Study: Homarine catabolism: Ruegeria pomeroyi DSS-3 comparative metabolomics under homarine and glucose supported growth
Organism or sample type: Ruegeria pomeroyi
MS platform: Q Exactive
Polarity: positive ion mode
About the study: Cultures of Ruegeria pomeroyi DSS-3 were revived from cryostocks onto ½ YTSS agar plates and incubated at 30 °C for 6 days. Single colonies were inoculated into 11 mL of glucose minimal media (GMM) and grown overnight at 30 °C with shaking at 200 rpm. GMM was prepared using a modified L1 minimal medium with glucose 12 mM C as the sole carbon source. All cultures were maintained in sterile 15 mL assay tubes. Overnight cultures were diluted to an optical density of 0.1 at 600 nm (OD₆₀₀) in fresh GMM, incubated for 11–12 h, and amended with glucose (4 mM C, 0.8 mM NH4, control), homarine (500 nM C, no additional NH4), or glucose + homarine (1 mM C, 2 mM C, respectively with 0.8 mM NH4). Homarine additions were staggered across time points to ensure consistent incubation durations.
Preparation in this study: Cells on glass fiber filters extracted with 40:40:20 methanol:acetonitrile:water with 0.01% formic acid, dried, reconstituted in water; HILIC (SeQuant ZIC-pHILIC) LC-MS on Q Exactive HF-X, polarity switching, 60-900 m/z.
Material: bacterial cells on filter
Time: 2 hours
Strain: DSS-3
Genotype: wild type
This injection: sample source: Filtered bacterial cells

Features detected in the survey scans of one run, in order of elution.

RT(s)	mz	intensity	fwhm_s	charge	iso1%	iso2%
712	122.027	3.4e4	56	-	-	-
712	69.034	3.2e4	12	-	-	-
712	199.001	3.1e4	9	-	-	-
712	186.107	3.1e4	13	-	-	-
712	344.014	3.1e4	12	-	-	-
712	156.102	2.6e4	77	-	-	-
712	301.132	2.5e4	14	-	-	-
712	455.123	2.3e4	17	-	-	-
712	204.118	2.2e4	13	-	-	-
712	418.159	2.1e4	13	-	-	-
712	370.184	1.7e4	6	-	-	-
712	399.115	1.7e4	10	-	-	-
712	156.077	1.6e4	8	-	-	-
712	135.102	1.5e4	13	-	-	-
713	375.139	4.6e4	14	-	-	-
713	395.118	3.7e4	13	-	-	-
713	169.080	3.4e4	14	-	-	-
713	191.111	2.0e4	44	-	-	-
713	149.117	1.9e4	241	-	-	-
713	103.956	1.7e4	21	-	-	-
714	183.026	1.2e5	9	-	-	-
714	488.201	5.2e4	11	-	-	-
714	510.171	4.0e4	11	-	-	-
714	141.000	3.9e4	16	-	-	-
714	536.165	2.5e4	20	-	-	-
714	329.280	1.9e4	30	-	-	-
714	434.137	1.8e4	12	-	-	-
714	193.159	1.6e4	27	-	-	-
714	221.077	1.6e4	6	-	-	-
714	187.144	1.5e4	13	-	-	-
715	89.042	4.9e4	14	-	-	-
715	70.066	4.8e4	44	-	-	-
715	116.035	3.2e4	15	-	-	-
715	120.056	2.3e4	9	-	-	-
715	97.084	2.1e4	43	-	-	-
716	88.040	1.1e5	16	-	-	-
716	303.067	3.4e4	17	-	-	-
716	87.064	1.8e4	17	-	-	-
716	150.091	1.7e4	21	-	-	-
716	182.048	1.6e4	15	-	-	-
716	532.166	1.6e4	8	-	-	-
716	101.060	1.6e4	35	-	-	-
717	212.022	3.8e4	15	-	-	-
717	280.103	3.0e4	13	-	-	-
717	307.096	2.8e4	12	-	-	-
717	219.023	2.4e4	15	-	-	-
717	289.052	1.9e4	10	-	-	-
717	106.075	1.6e4	27	-	-	-
718	234.077	1.5e5	74	-	-	-
718	197.041	2.9e4	12	-	-	-
718	325.049	2.3e4	17	-	-	-
718	537.168	1.6e4	10	-	-	-
718	338.962	1.6e4	17	-	-	-
719	238.067	4.7e4	18	-	-	-
719	236.072	2.6e4	71	-	-	-
719	311.034	1.7e4	12	-	-	-
719	351.961	1.7e4	14	-	-	-
719	254.045	1.7e4	14	-	-	-
719	153.033	1.5e4	12	-	-	-
720	178.009	7.1e4	15	-	-	-
721	74.024	4.5e4	15	-	-	-
721	272.017	1.6e4	11	-	-	-
721	157.061	1.5e4	16	-	-	-
722	258.109	2.9e4	13	-	-	-
722	317.192	2.1e4	33	-	-	-
722	277.097	1.8e4	97	-	-	-
722	151.087	1.7e4	26	-	-	-
722	193.095	1.7e4	16	-	-	-
722	560.079	1.6e4	7	-	-	-
722	371.005	1.6e4	9	-	-	-
722	199.181	1.5e4	29	-	-	-
723	198.037	3.5e4	16	-	-	-
724	250.178	3.3e4	102	-	-	-
724	73.533	1.8e4	37	-	-	-
725	60.058	1.3e5	6	-	-	-
725	335.064	1.1e5	17	1	17	-
725	299.943	1.6e4	17	-	-	-
725	188.056	1.5e4	9	-	-	-
726	261.121	7.3e4	67	-	-	-
727	298.101	1.6e5	11	1	11	-
727	306.130	1.3e5	11	1	15	-
727	250.092	6.3e4	10	-	-	-
727	310.113	5.5e4	12	-	-	-
727	339.115	3.3e4	8	-	-	-
727	328.112	2.4e4	10	-	-	-
727	227.064	2.2e4	10	-	-	-
727	195.003	2.1e4	10	-	-	-
727	84.912	2.1e4	54	-	-	-
727	354.097	2.0e4	10	-	-	-
727	245.079	1.8e4	63	-	-	-
727	320.083	1.7e4	9	-	-	-
727	314.075	1.6e4	11	-	-	-
728	198.085	5.4e4	11	-	-	-
728	140.037	4.6e4	66	-	-	-
728	175.108	1.7e4	14	-	-	-
729	173.021	6.4e4	12	-	-	-
729	98.985	5.6e4	14	-	-	-
729	140.011	3.4e4	10	-	-	-
729	250.998	2.0e4	11	-	-	-
729	256.166	1.7e4	40	-	-	-
730	105.043	1.6e5	78	-	-	-
730	116.071	9.7e4	8	-	-	-
730	275.135	7.2e4	11	-	-	-
730	360.020	1.9e4	11	-	-	-
730	391.961	1.6e4	15	-	-	-
730	474.894	1.6e4	19	-	-	-
730	272.980	1.6e4	13	-	-	-
731	203.114	3.9e4	12	-	-	-
731	382.002	1.7e4	9	-	-	-
731	355.995	1.6e4	9	-	-	-
731	151.131	1.6e4	84	-	-	-
732	227.082	1.2e5	8	1	16	14
732	167.023	5.7e4	10	-	-	-
732	162.998	4.5e4	10	-	-	-
732	243.059	3.1e4	10	-	-	-
732	326.064	2.5e4	8	-	-	-
732	239.034	2.1e4	10	-	-	-
732	330.089	1.7e4	4	-	-	-
732	186.055	1.5e4	9	-	-	-
733	223.057	8.4e4	10	1	16	15
733	154.053	7.9e4	12	-	-	-
733	316.188	6.0e4	105	-	-	-
733	226.048	4.3e4	11	-	-	-
733	135.085	4.0e4	10	-	-	-
733	222.023	3.7e4	11	-	-	-
733	273.119	2.0e4	14	-	-	-
734	247.129	2.9e4	9	-	-	-
734	276.167	1.8e4	13	-	-	-
734	377.977	1.8e4	11	-	-	-
735	176.140	1.5e5	4	-	-	-
735	146.093	1.5e5	5	-	-	-
735	91.051	1.5e5	4	-	-	-
735	90.092	1.4e5	4	-	-	-
735	109.076	1.3e5	4	-	-	-
735	125.082	1.3e5	4	-	-	-
735	145.097	1.2e5	4	-	-	-
735	125.071	1.2e5	4	-	-	-
735	103.051	1.1e5	4	-	-	-
735	129.066	9.7e4	4	-	-	-
735	192.024	9.5e4	4	-	-	-
735	111.056	9.1e4	5	-	-	-
735	93.074	9.1e4	4	-	-	-
735	219.098	8.4e4	4	-	-	-
735	153.090	8.3e4	4	-	-	-
735	149.058	8.3e4	6	-	-	-
735	211.057	8.2e4	6	-	-	-
735	138.066	8.1e4	4	-	-	-
735	119.082	7.7e4	5	-	-	-
735	112.051	7.6e4	7	-	-	-
735	150.103	7.6e4	7	-	-	-
735	156.077	7.5e4	7	-	-	-
735	132.077	7.2e4	4	-	-	-
735	118.123	7.1e4	79	-	-	-
735	92.071	6.8e4	4	-	-	-
735	117.114	6.6e4	5	-	-	-
735	170.042	6.5e4	3	-	-	-
735	151.097	6.0e4	4	-	-	-
735	88.051	5.5e4	4	-	-	-
735	127.050	5.3e4	7	-	-	-
735	115.051	5.2e4	4	-	-	-
735	181.011	5.2e4	4	-	-	-
735	133.061	4.8e4	4	-	-	-
735	108.057	4.8e4	4	-	-	-
735	125.108	4.8e4	4	-	-	-
735	100.040	4.6e4	5	-	-	-
735	153.077	4.4e4	6	-	-	-
735	127.073	4.2e4	144	-	-	-
735	127.062	4.1e4	13	-	-	-
735	155.054	4.0e4	3	-	-	-
735	161.092	3.9e4	4	-	-	-
735	118.062	3.9e4	5	-	-	-
735	170.129	3.6e4	8	-	-	-
735	132.102	3.5e4	46	-	-	-
735	96.056	3.5e4	6	-	-	-
735	131.118	3.2e4	4	-	-	-
735	161.129	3.2e4	63	-	-	-
735	272.143	2.9e4	4	-	-	-
735	270.148	2.7e4	6	-	-	-
735	96.081	2.6e4	7	-	-	-
735	139.123	2.6e4	4	-	-	-
735	93.045	2.4e4	41	-	-	-
735	120.091	2.2e4	45	-	-	-
735	144.066	2.2e4	11	-	-	-
735	104.107	1.9e4	33	-	-	-
735	292.082	1.7e4	9	-	-	-
736	360.324	1.5e4	97	-	-	-
737	116.071	1.4e5	10	-	-	-
737	218.150	3.0e4	16	-	-	-
737	105.045	3.0e4	122	-	-	-
737	190.057	3.0e4	10	-	-	-
737	214.057	2.1e4	10	-	-	-
737	368.883	1.7e4	34	-	-	-
738	325.043	3.6e4	11	-	-	-
738	274.932	2.5e4	31	-	-	-
739	216.995	4.6e4	12	-	-	-
739	170.012	2.6e4	11	-	-	-
739	243.029	2.1e4	9	-	-	-
739	175.027	1.6e4	8	-	-	-
740	127.025	8.1e4	12	-	-	-
740	246.156	4.3e4	17	-	-	-
740	277.053	3.7e4	11	-	-	-
740	195.013	2.9e4	10	-	-	-
740	290.906	1.7e4	26	-	-	-
741	360.150	4.4e4	19	-	-	-
741	352.909	4.2e4	28	-	-	-
741	232.007	4.1e4	10	-	-	-
741	405.972	3.5e4	10	-	-	-
741	172.024	2.3e4	10	-	-	-
741	210.025	2.1e4	9	-	-	-
741	430.887	1.5e4	26	-	-	-
742	365.106	1.6e5	17	1	14	-
742	235.093	1.2e5	12	-	-	-
742	378.028	3.8e4	8	-	-	-
742	273.033	3.3e4	10	-	-	-
742	206.967	3.3e4	10	-	-	-
742	60.067	2.1e4	5	-	-	-
742	232.019	1.9e4	9	-	-	-
742	383.990	1.9e4	10	-	-	-
742	358.996	1.6e4	8	-	-	-
743	141.000	3.8e4	24	-	-	-
743	267.029	3.8e4	9	-	-	-
743	93.041	2.9e4	58	-	-	-
743	336.048	2.0e4	15	-	-	-
743	212.975	1.8e4	12	-	-	-
743	121.076	1.6e4	178	-	-	-
745	271.999	1.5e4	11	-	-	-
746	381.079	2.3e4	15	-	-	-
747	321.103	2.7e4	11	-	-	-
747	60.067	2.1e4	5	-	-	-
747	259.129	1.8e4	14	-	-	-
748	340.136	6.6e4	9	1	21	-
748	122.081	1.7e4	36	-	-	-
749	299.121	1.5e5	10	1	13	-
749	299.109	2.8e4	11	-	-	-
749	321.091	1.6e4	9	-	-	-
750	278.995	1.3e5	77	-	-	-
750	94.546	3.0e4	41	-	-	-
752	332.162	1.5e4	87	-	-	-
752	400.888	1.5e4	61	-	-	-
753	375.913	1.6e4	51	-	-	-
754	279.995	2.9e4	76	-	-	-
754	356.880	1.8e4	62	-	-	-
754	262.104	1.5e4	8	-	-	-
755	180.087	6.1e4	12	-	-	-
757	198.128	1.5e4	67	-	-	-
758	573.080	1.8e4	13	-	-	-
759	298.097	1.7e4	24	-	-	-
760	588.234	1.5e4	9	-	-	-
761	434.138	4.0e4	12	-	-	-
761	304.162	3.4e4	24	-	-	-
761	417.156	2.4e4	10	-	-	-
761	551.098	1.9e4	13	-	-	-
762	418.160	1.3e5	13	1	17	16
762	417.126	4.7e4	13	-	-	-
762	94.546	3.9e4	15	-	-	-
762	731.300	3.0e4	8	-	-	-
762	461.128	2.9e4	9	-	-	-
762	60.067	2.3e4	23	-	-	-
763	393.120	1.0e5	13	-	-	-
764	376.142	1.5e5	13	-	-	-
764	371.187	5.0e4	14	-	-	-
764	250.094	2.5e4	19	-	-	-
764	375.139	1.7e4	9	-	-	-
764	726.346	1.5e4	8	-	-	-
765	60.058	1.5e5	39	-	-	-
765	141.000	3.4e4	22	-	-	-
766	130.159	9.4e4	117	-	-	-
766	242.223	1.9e4	56	-	-	-
766	143.154	1.7e4	47	-	-	-
767	139.050	1.7e4	47	-	-	-
768	324.059	6.0e4	13	-	-	-
770	178.993	4.1e4	10	-	-	-
770	193.046	1.7e4	12	-	-	-
771	181.048	2.2e4	129	-	-	-
771	106.053	2.1e4	7	-	-	-
771	184.028	1.5e4	10	-	-	-
772	239.051	2.2e4	8	-	-	-
772	220.007	1.6e4	8	-	-	-
773	60.058	1.4e5	11	-	-	-
773	148.112	1.8e4	167	-	-	-
773	138.028	1.7e4	79	-	-	-
774	179.054	2.0e4	50	-	-	-
775	506.100	3.0e4	14	-	-	-
776	86.061	1.0e5	67	-	-	-
776	428.037	6.7e4	23	-	-	-
776	276.156	2.2e4	13	-	-	-
776	506.084	1.7e4	12	-	-	-
777	138.091	5.7e4	4	-	-	-
777	94.546	3.2e4	39	-	-	-
777	198.965	2.4e4	11	-	-	-
777	294.973	1.7e4	111	-	-	-
778	491.033	3.2e4	18	1	30	-
778	259.023	2.3e4	9	-	-	-
778	106.053	2.3e4	10	-	-	-
779	300.977	9.5e4	76	-	-	-
779	302.974	2.3e4	67	-	-	-
779	486.112	2.1e4	14	-	-	-
781	163.033	7.6e4	86	-	-	-
781	140.959	1.6e4	66	-	-	-
782	138.091	5.8e4	5	-	-	-
782	62.983	5.3e4	86	-	-	-
782	192.062	3.4e4	89	-	-	-
782	184.075	2.8e4	87	-	-	-
782	301.977	2.4e4	47	-	-	-
782	218.936	2.3e4	48	-	-	-
783	73.077	9.2e4	4	-	-	-
783	212.144	2.0e4	63	-	-	-
783	169.046	1.8e4	21	-	-	-
783	313.030	1.8e4	14	-	-	-
783	117.103	1.6e4	9	-	-	-
784	427.095	3.1e4	16	-	-	-
784	280.992	2.7e4	70	-	-	-
784	298.909	2.6e4	47	-	-	-
784	60.067	2.3e4	6	-	-	-
786	219.005	3.9e4	16	-	-	-
787	237.016	2.6e4	14	-	-	-
788	199.984	2.2e4	38	-	-	-
789	278.903	3.5e4	73	-	-	-
789	273.037	2.9e4	14	-	-	-
789	258.917	2.0e4	51	-	-	-
789	95.050	1.6e4	15	-	-	-
790	138.091	5.6e4	7	-	-	-
791	210.097	1.8e4	18	-	-	-
791	405.921	1.8e4	26	-	-	-
793	60.058	1.4e5	12	-	-	-
793	232.140	2.5e4	17	-	-	-
793	78.956	2.3e4	62	-	-	-
793	301.940	1.7e4	43	-	-	-
794	337.928	2.0e4	76	-	-	-
794	277.961	1.8e4	63	-	-	-
795	84.012	1.9e4	78	-	-	-
796	259.951	3.2e4	83	-	-	-
796	317.941	1.9e4	48	-	-	-
796	326.108	1.8e4	10	-	-	-
796	252.046	1.7e4	64	-	-	-
796	366.097	1.6e4	11	-	-	-
797	120.973	5.5e4	63	-	-	-
797	124.037	1.7e4	140	-	-	-
797	138.969	1.7e4	69	-	-	-
797	142.054	1.7e4	81	-	-	-
798	291.130	3.0e4	11	-	-	-
799	186.944	4.6e4	55	-	-	-
799	144.928	4.0e4	62	-	-	-
799	198.950	3.1e4	54	-	-	-
799	303.048	1.9e4	16	-	-	-
799	237.987	1.5e4	51	-	-	-
800	94.546	3.8e4	22	-	-	-
800	148.073	1.7e4	42	-	-	-
801	128.954	1.2e5	79	-	-	-
801	299.943	5.4e4	73	-	-	-
801	197.122	4.8e4	45	-	-	-
801	161.999	2.3e4	50	-	-	-
801	219.989	1.5e4	60	-	-	-
802	138.091	6.1e4	15	-	-	-
802	225.021	3.2e4	60	-	-	-
802	162.929	1.9e4	56	-	-	-
803	318.112	1.8e4	65	-	-	-
804	125.045	2.2e4	92	-	-	-
805	313.000	3.5e4	65	-	-	-
805	259.008	3.4e4	62	-	-	-
805	221.023	3.1e4	42	-	-	-
805	60.067	2.4e4	9	-	-	-
805	195.975	2.3e4	49	-	-	-
805	275.091	2.1e4	56	-	-	-
805	203.956	1.9e4	61	-	-	-
805	223.987	1.8e4	28	-	-	-
805	241.010	1.6e4	68	-	-	-
805	83.015	1.5e4	56	-	-	-
806	122.007	1.6e5	85	1	16	16
806	141.000	4.2e4	34	-	-	-
806	201.039	1.5e4	24	-	-	-
808	181.031	1.2e5	72	-	-	-
808	60.067	2.4e4	14	-	-	-
808	143.011	2.1e4	98	-	-	-
808	82.538	1.8e4	33	-	-	-
809	60.058	1.5e5	14	-	-	-
809	138.091	6.2e4	14	-	-	-
809	368.054	2.1e4	16	-	-	-
809	137.980	1.6e4	67	-	-	-
810	391.033	4.8e4	17	-	-	-
810	88.113	3.3e4	210	-	-	-
810	469.010	1.8e4	14	-	-	-
812	157.042	3.6e4	14	-	-	-
812	432.047	2.1e4	15	-	-	-
812	364.065	2.1e4	18	-	-	-
812	447.028	1.9e4	18	-	-	-
812	340.099	1.6e4	9	-	-	-
813	94.546	3.8e4	19	-	-	-
813	217.970	1.8e4	9	-	-	-
813	278.029	1.8e4	10	-	-	-
813	237.001	1.5e4	35	-	-	-
814	60.058	1.6e5	9	-	-	-
814	299.085	2.7e4	10	-	-	-
815	183.029	3.5e4	79	-	-	-
815	269.011	1.9e4	77	-	-	-
816	167.068	3.7e4	141	-	-	-
816	278.064	2.8e4	14	-	-	-
816	225.016	2.4e4	10	-	-	-
816	127.039	2.2e4	15	-	-	-
816	261.037	2.2e4	11	-	-	-
